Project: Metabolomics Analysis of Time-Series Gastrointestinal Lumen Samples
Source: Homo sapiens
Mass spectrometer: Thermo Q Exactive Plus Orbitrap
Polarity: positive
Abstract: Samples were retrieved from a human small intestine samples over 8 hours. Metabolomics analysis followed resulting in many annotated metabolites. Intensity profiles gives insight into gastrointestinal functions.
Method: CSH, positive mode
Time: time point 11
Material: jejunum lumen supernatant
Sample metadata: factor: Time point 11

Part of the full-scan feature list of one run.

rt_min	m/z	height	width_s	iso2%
4.15	179.133	1.2e5	2	-
4.15	650.538	1.2e5	4	-
4.15	512.469	1.2e5	4	-
4.16	712.554	5.4e5	3	9
4.16	343.333	3.6e5	11	-
4.16	341.318	2.4e5	12	-
4.16	359.328	2.2e5	6	-
4.16	896.465	1.5e5	5	-
4.16	734.534	1.4e5	2	-
4.16	1497.987	1.2e5	2	-
4.17	729.580	1.9e5	3	-
4.17	260.152	1.3e5	3	-
4.18	214.075	5.0e5	88	-
4.18	780.532	1.5e5	3	-
4.19	224.202	2.2e5	199	-
4.19	436.329	1.8e5	5	-
4.19	694.543	1.2e5	3	-
4.20	159.027	1.4e5	20	-
4.21	196.162	1.3e5	9	-
4.21	393.317	1.3e5	3	-
4.21	963.606	1.2e5	5	-
4.22	776.235	1.4e5	4	-
4.22	777.236	1.2e5	3	-
4.22	786.505	5.0e5	8	-
4.22	854.493	1.7e5	7	-
4.23	214.147	6.4e5	5	-
4.23	198.196	1.3e5	5	-
4.24	297.263	1.2e5	5	-
4.24	199.181	1.2e5	2	-
4.25	429.242	3.0e5	9	-
4.25	449.339	2.0e5	9	-
4.25	352.899	1.5e5	9	-
4.25	278.894	1.3e5	6	-
4.26	712.554	2.7e5	3	-
4.26	472.904	1.4e5	6	-
4.27	356.911	2.0e5	9	-
4.27	215.106	1.2e5	4	-
4.28	198.178	2.2e5	2	-
4.28	294.940	1.6e5	8	-
4.28	420.887	1.6e5	5	-
4.28	466.887	1.2e5	6	-
4.29	791.484	1.3e5	6	-
4.30	337.275	2.4e5	4	-
4.32	784.560	2.5e5	5	-
4.32	677.318	1.4e5	3	-
4.32	609.331	1.3e5	3	-
4.33	214.145	5.5e5	5	-
4.33	537.334	2.9e5	3	-
4.33	186.223	1.2e5	4	-
4.34	748.558	4.9e5	3	-
4.34	869.652	4.7e5	5	10
4.34	747.520	4.7e5	4	-
4.34	530.480	4.5e5	3	-
4.34	815.532	4.5e5	3	-
4.34	711.498	3.8e5	2	-
4.34	366.374	3.8e5	25	-
4.34	615.348	3.5e5	4	-
4.34	466.301	3.4e5	3	-
4.34	769.502	3.3e5	3	-
4.34	729.509	2.6e5	3	-
4.34	751.324	1.9e5	4	-
4.34	710.493	1.7e5	3	-
4.34	516.464	1.5e5	2	-
4.34	541.344	1.4e5	2	-
4.34	501.428	1.2e5	3	-
4.34	752.541	1.2e5	2	-
4.35	582.373	6.7e5	3	-
4.35	139.124	6.5e5	29	-
4.35	135.102	6.4e5	36	-
4.35	624.420	6.2e5	3	-
4.35	638.436	5.1e5	3	-
4.35	537.312	4.6e5	3	-
4.35	764.547	4.5e5	4	33
4.35	350.255	2.3e5	11	-
4.35	472.474	2.2e5	3	-
4.35	554.342	1.8e5	2	-
4.35	336.252	1.5e5	8	-
4.35	765.585	1.3e5	2	-
4.35	140.069	1.2e5	2	-
4.36	429.374	5.8e5	3	-
4.36	837.514	1.5e5	3	-
4.36	449.398	1.3e5	2	-
4.37	214.035	5.6e5	4	-
4.37	925.752	2.2e5	3	-
4.38	548.469	2.1e5	13	-
4.38	469.367	7.4e5	2	-
4.38	449.362	4.3e5	3	-
4.38	427.380	3.8e5	3	-
4.38	705.581	3.3e5	3	-
4.38	1040.679	2.5e5	4	-
4.38	554.517	1.4e5	2	-
4.38	196.162	1.2e5	4	-
4.39	472.438	5.5e5	3	-
4.39	435.396	3.9e5	4	-
4.39	444.406	2.8e5	4	-
4.39	514.485	1.6e5	3	-
4.39	528.501	1.2e5	3	-
4.41	390.338	6.5e5	3	-
4.41	431.354	5.1e5	3	-
4.41	518.459	1.8e5	3	-
4.41	198.197	1.4e5	6	-
4.41	442.356	2.5e5	4	-
4.41	472.904	1.6e5	11	-
4.41	214.068	1.6e5	15	-
4.41	852.563	1.2e5	2	-
4.43	692.525	3.1e5	4	-
4.43	736.552	2.9e5	4	-
4.44	414.302	1.7e5	3	-
4.44	759.627	1.6e5	4	-
4.45	131.163	6.2e5	14	-
4.45	758.534	2.3e5	3	-
4.45	447.349	5.9e5	20	-
4.45	534.454	3.2e5	13	-
4.47	142.004	3.7e5	19	-
4.48	214.149	6.7e5	6	-
4.48	469.331	4.5e5	9	-
4.48	214.106	4.4e5	33	-
4.48	540.892	1.8e5	5	-
4.48	430.245	1.4e5	11	-
4.48	803.546	1.3e5	4	-
4.48	608.879	1.2e5	3	-
4.48	159.027	1.2e5	27	-
4.49	462.149	3.7e5	5	29
4.49	214.071	2.8e5	41	-
4.49	534.874	1.4e5	4	-
4.49	488.875	1.2e5	11	-
4.50	214.110	3.1e5	55	-
4.50	398.899	1.2e5	6	-
4.51	422.328	1.4e5	5	-
4.52	740.523	6.5e5	3	-
4.52	744.557	6.4e5	7	12
4.52	688.554	5.7e5	3	20
4.52	762.505	4.9e5	4	-
4.52	878.624	3.0e5	3	-
4.52	830.494	1.7e5	3	-
4.52	958.651	1.5e5	3	-
4.52	900.605	1.4e5	3	-
4.52	766.540	1.4e5	2	-
4.52	509.410	1.2e5	2	-
4.53	308.296	3.6e5	4	-
4.53	700.530	1.7e5	4	-
4.54	214.116	1.2e5	6	-
4.54	696.544	1.9e5	3	-
4.54	570.550	1.4e5	4	-
4.55	436.329	1.7e5	5	-
4.55	847.607	1.2e5	2	-
4.55	788.521	1.2e5	5	-
4.56	214.147	6.8e5	4	-
4.56	214.029	2.6e5	2	-
4.57	213.229	1.4e5	6	-
4.57	214.065	1.2e5	6	-
4.57	731.596	4.8e5	4	-
4.57	142.004	3.3e5	7	-
4.57	759.627	1.4e5	3	-
4.57	315.211	1.4e5	19	-
4.58	758.533	2.4e5	3	-
4.58	414.302	1.3e5	4	-
4.59	531.410	8.0e5	3	-
4.59	196.181	1.6e5	5	-
4.60	553.392	6.0e5	3	-
4.60	576.468	4.5e5	3	-
4.60	618.515	3.7e5	3	-
4.60	696.560	3.1e5	4	-
4.60	632.531	2.9e5	4	-
4.60	217.106	1.4e5	4	-
4.60	198.197	1.3e5	8	-
4.61	214.030	4.0e5	2	-
4.61	214.117	1.6e5	5	-
4.63	429.242	4.3e5	29	-
4.63	801.553	4.0e5	3	-
4.63	214.068	1.6e5	6	-
4.63	735.584	1.3e5	3	-
4.63	466.887	1.2e5	9	-
4.64	214.034	6.6e5	7	-
4.64	214.145	3.6e5	2	-
4.64	429.374	1.3e5	9	-
4.65	756.563	3.4e5	4	-
4.65	734.581	2.8e5	4	-
4.66	791.531	2.8e5	3	-
4.66	320.257	2.7e5	47	-
4.67	723.521	1.9e5	3	-
4.67	415.274	2.3e5	13	-
4.67	813.514	1.8e5	4	-
4.67	339.291	1.6e5	3	-
4.67	196.181	1.5e5	4	-
4.68	385.348	3.1e5	4	-
4.69	755.560	1.8e5	5	-
4.70	717.595	5.6e5	3	-
4.70	368.390	1.5e5	3	-
4.70	138.128	1.2e5	13	-
4.72	411.364	2.4e5	3	-
4.74	214.030	4.3e5	3	-
4.74	196.162	1.4e5	20	-
4.75	512.506	7.3e5	11	-
4.75	554.517	5.0e5	3	-
4.75	806.540	2.7e5	4	-
4.75	449.339	2.3e5	10	-
4.75	963.606	1.7e5	4	-
4.75	436.329	1.7e5	5	-
4.75	754.527	1.6e5	3	-
4.75	158.035	1.3e5	26	-
4.75	958.651	1.3e5	2	-
4.75	178.123	1.2e5	21	-
4.75	874.528	1.2e5	3	-
4.76	788.631	7.8e5	3	13
4.76	131.163	6.3e5	14	-
4.76	636.499	4.0e5	4	-
4.76	812.592	3.4e5	3	-
4.76	983.720	3.1e5	3	-
4.76	810.613	1.6e5	2	-
4.76	978.766	1.5e5	6	-
4.76	214.113	1.5e5	2	-
4.76	817.547	1.4e5	1	-
4.77	318.242	1.7e5	13	-
4.77	409.348	1.2e5	3	-
4.78	803.547	1.3e5	6	-
4.80	196.181	1.8e5	8	-
4.80	198.197	1.4e5	9	-
4.81	703.578	7.8e5	9	-
4.81	139.124	6.2e5	20	-
4.81	756.558	1.5e5	4	-
4.84	214.036	5.7e5	6	-
4.84	214.150	5.5e5	5	-
4.84	704.581	4.0e5	9	-
4.84	214.067	2.1e5	11	-
4.84	884.611	1.6e5	4	-
4.84	422.328	1.3e5	6	-
4.85	214.147	6.6e5	8	-
4.86	142.004	3.5e5	21	-
4.87	139.124	6.7e5	28	-
4.87	540.891	2.1e5	6	-
4.87	159.027	1.2e5	6	-
4.87	135.102	5.9e5	10	-
4.87	862.629	4.4e5	4	-
4.87	608.879	1.4e5	4	-
4.88	294.940	2.4e5	45	-
4.88	218.921	1.6e5	20	-
4.88	220.052	1.3e5	16	-
4.88	534.875	1.2e5	4	-
4.89	241.175	2.2e5	21	-
4.89	934.649	1.8e5	2	-
4.89	669.509	1.6e5	6	-
4.90	214.144	3.7e5	6	-
4.90	536.506	2.6e5	4	-
4.91	131.163	6.1e5	6	-
4.91	196.181	1.7e5	3	-
4.91	281.268	1.4e5	5	-
4.91	1081.012	1.2e5	6	-
4.91	220.935	3.0e5	32	-
4.91	627.537	2.6e5	4	-
4.91	904.594	2.4e5	4	-
4.91	588.501	2.2e5	5	-
4.91	429.374	2.0e5	6	-
4.91	297.263	1.4e5	4	-
4.91	304.178	1.3e5	3	-
4.92	338.343	6.5e5	6	-
4.92	664.554	2.5e5	5	-
4.92	509.404	1.7e5	3	-
4.92	909.550	1.6e5	3	-
4.92	880.639	1.3e5	2	-
4.93	131.164	4.6e5	4	-
4.93	796.597	4.6e5	4	-
4.93	655.529	3.2e5	3	-
4.93	776.583	3.1e5	4	-
4.93	755.560	2.8e5	5	34
4.93	554.517	2.7e5	5	-
4.93	677.510	2.6e5	3	-
4.93	801.553	2.6e5	2	-
4.93	278.894	1.9e5	17	-
4.93	576.501	1.9e5	5	-
4.93	666.568	1.7e5	5	-
4.93	225.197	1.6e5	16	-
4.93	760.596	1.6e5	2	-
4.93	782.574	1.5e5	6	-
4.93	603.538	1.4e5	5	-
4.93	421.346	1.3e5	2	-
4.93	549.397	1.2e5	2	-
4.93	291.244	1.2e5	5	-
4.93	366.375	1.2e5	5	-
4.93	125.987	1.2e5	3	-
4.93	312.254	1.2e5	3	-
4.93	304.262	1.2e5	4	-
4.94	158.965	2.7e5	22	-
4.94	298.275	1.6e5	12	-
4.94	315.211	1.5e5	11	-
4.94	578.517	1.4e5	4	-
4.94	398.899	1.2e5	6	-
4.94	236.169	4.1e5	7	-
4.94	747.610	1.3e5	5	-
4.94	450.360	1.3e5	12	-
4.95	625.554	7.5e5	3	-
4.95	733.612	6.9e5	3	-
4.95	700.571	5.5e5	6	-
4.95	288.923	5.1e5	45	-
4.95	355.286	4.5e5	2	-
4.95	282.280	4.4e5	7	-
4.95	140.069	2.9e5	6	-
4.95	960.666	2.2e5	2	-
4.95	263.238	2.0e5	4	-
4.95	386.380	1.5e5	2	-
4.95	551.506	1.5e5	2	-
4.95	217.106	1.4e5	7	-
4.95	416.318	1.4e5	2	-
4.95	414.302	1.2e5	2	-
4.96	696.559	3.7e5	3	-
4.96	602.515	3.5e5	3	-
4.96	758.572	2.1e5	3	-
4.96	722.556	1.8e5	2	-
4.96	424.899	1.7e5	19	-
4.96	213.229	1.7e5	2	-
4.96	214.958	1.6e5	2	-
4.96	647.527	1.5e5	4	-
4.96	397.383	1.5e5	2	-
4.96	337.275	1.4e5	2	-
4.96	167.155	1.4e5	3	-
4.96	214.113	1.3e5	6	-
4.97	420.887	2.7e5	20	-
4.97	720.556	2.2e5	2	-
4.97	511.414	1.2e5	1	-
4.97	552.502	1.2e5	3	-
4.98	359.328	1.6e5	5	-
4.98	214.032	6.4e5	8	-
4.98	216.924	4.2e5	45	-
4.98	433.346	1.8e5	2	-
4.98	608.879	1.3e5	8	-
4.99	598.453	2.0e5	4	-
4.99	626.484	1.8e5	3	-
4.99	214.116	1.6e5	5	-
4.99	196.180	1.5e5	9	-
4.99	416.365	1.5e5	3	-
4.99	410.858	1.2e5	5	-
5.00	603.408	2.4e5	4	-
5.00	346.882	1.4e5	11	-
5.01	466.887	1.6e5	10	-
5.01	239.226	1.2e5	8	-
5.01	352.899	2.3e5	20	-
5.01	580.496	2.1e5	4	-
5.01	1215.772	1.8e5	3	-
5.01	540.892	1.7e5	10	-
5.01	622.543	1.3e5	3	-
5.01	1231.746	1.3e5	3	-
5.01	1210.818	1.2e5	3	-
5.02	214.148	6.7e5	6	-
5.02	535.438	3.1e5	4	-
5.03	135.102	6.2e5	19	-
5.03	786.576	3.0e5	4	-
5.03	252.047	1.4e5	6	-
5.03	534.874	1.3e5	9	-
5.04	429.242	3.7e5	8	-
5.04	362.928	4.8e5	34	-
5.04	430.915	4.4e5	11	-
5.04	214.144	4.0e5	4	-
5.04	142.004	3.5e5	16	-
5.04	532.472	2.0e5	4	-
5.04	510.490	1.9e5	3	-
5.05	225.210	2.1e5	20	-
5.05	196.181	1.7e5	6	-
5.05	198.197	1.4e5	5	-
5.05	130.162	1.2e5	19	-
5.06	418.370	6.8e5	4	-
5.06	472.904	2.0e5	21	-
5.06	808.588	1.9e5	3	-
5.07	463.428	3.9e5	4	-
5.07	356.911	2.6e5	45	-
5.07	705.594	2.4e5	5	-
5.07	722.557	1.9e5	4	-
5.07	196.162	1.2e5	9	-
5.07	805.614	1.9e5	3	-
5.07	562.522	1.6e5	3	-
5.07	505.475	1.6e5	3	-
5.07	488.874	1.5e5	9	-
5.08	415.274	1.8e5	8	-
5.08	584.504	1.6e5	3	-
5.08	700.575	1.2e5	3	-
5.09	214.148	6.8e5	11	-
5.10	192.139	2.5e5	61	-
5.10	449.339	2.0e5	12	-
5.10	436.329	1.9e5	6	-
5.11	939.606	1.5e5	4	-
5.11	780.555	1.7e5	4	-
5.11	378.274	1.5e5	3	-
5.11	799.536	1.5e5	5	-
5.11	788.591	1.4e5	3	-
5.12	841.557	2.2e5	5	-
5.12	716.585	1.4e5	3	-
5.13	1127.350	3.3e5	3	-
5.13	180.160	1.6e5	5	-
5.13	1165.855	1.5e5	3	-
5.13	771.062	1.5e5	3	-
5.13	298.275	1.4e5	2	-
5.14	1097.870	8.0e5	3	-
5.14	755.550	6.7e5	5	10
5.14	1456.660	2.8e5	2	-
5.14	802.549	2.6e5	5	-
5.14	717.233	2.1e5	4	-
5.14	736.567	1.8e5	5	-
5.14	728.584	1.7e5	2	-
5.14	934.649	1.6e5	3	-
5.14	876.053	1.5e5	4	-
5.14	1524.150	1.5e5	2	-
